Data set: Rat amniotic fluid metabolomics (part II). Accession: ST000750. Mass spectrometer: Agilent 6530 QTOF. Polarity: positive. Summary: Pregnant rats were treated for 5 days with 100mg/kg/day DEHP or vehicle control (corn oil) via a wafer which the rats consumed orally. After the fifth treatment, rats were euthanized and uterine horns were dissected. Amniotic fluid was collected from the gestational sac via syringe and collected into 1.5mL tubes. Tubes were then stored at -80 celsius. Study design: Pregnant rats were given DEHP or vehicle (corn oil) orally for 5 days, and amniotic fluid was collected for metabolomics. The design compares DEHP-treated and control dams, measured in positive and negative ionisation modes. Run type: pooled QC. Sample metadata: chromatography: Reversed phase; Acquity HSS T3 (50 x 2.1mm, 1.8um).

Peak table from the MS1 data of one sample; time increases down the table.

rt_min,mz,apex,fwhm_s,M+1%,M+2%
24.28,908.489,3.2e3,5,-,-
24.28,890.525,3.0e3,3,47,-
24.28,910.517,2.2e3,8,50,-
24.28,835.503,2.0e3,2,-,-
24.28,487.739,2.0e3,4,68,-
24.29,739.574,9.5e3,4,-,-
24.29,378.272,5.6e3,5,37,-
24.29,717.592,4.3e3,5,55,-
24.29,378.771,2.4e3,5,-,-
24.29,718.592,2.2e3,5,-,-
24.29,431.751,2.0e3,7,-,-
24.29,365.316,1.9e3,4,-,-
24.29,367.337,7.2e3,4,29,-
24.29,395.231,2.3e3,16,-,-
24.30,413.263,1.9e3,11,-,-
24.31,817.051,2.3e3,4,-,-
24.32,740.533,6.0e3,3,-,-
24.32,779.543,2.8e3,6,99,-
24.32,776.539,1.9e3,6,90,-
24.33,389.740,5.6e3,5,47,-
24.33,762.512,3.6e3,3,45,-
24.34,475.741,6.8e3,4,49,-
24.34,420.749,4.4e3,4,48,-
24.34,412.761,3.4e3,4,-,-
24.34,562.680,2.2e3,4,81,-
24.34,869.523,2.2e3,6,61,-
24.34,866.523,1.1e4,5,51,20
24.34,361.168,7.8e3,5,28,45
24.34,419.749,7.5e3,5,56,-
24.34,884.498,7.3e3,6,57,63
24.34,810.530,7.2e3,4,80,-
24.34,462.743,4.8e3,5,65,-
24.34,835.536,4.6e3,4,95,-
24.34,874.500,3.7e3,5,69,-
24.34,830.550,3.4e3,3,-,-
24.34,343.195,2.7e3,3,-,-
24.34,820.533,2.5e3,7,60,-
24.34,867.020,2.5e3,3,52,-
24.34,934.502,2.5e3,8,-,-
24.34,854.025,2.3e3,5,-,-
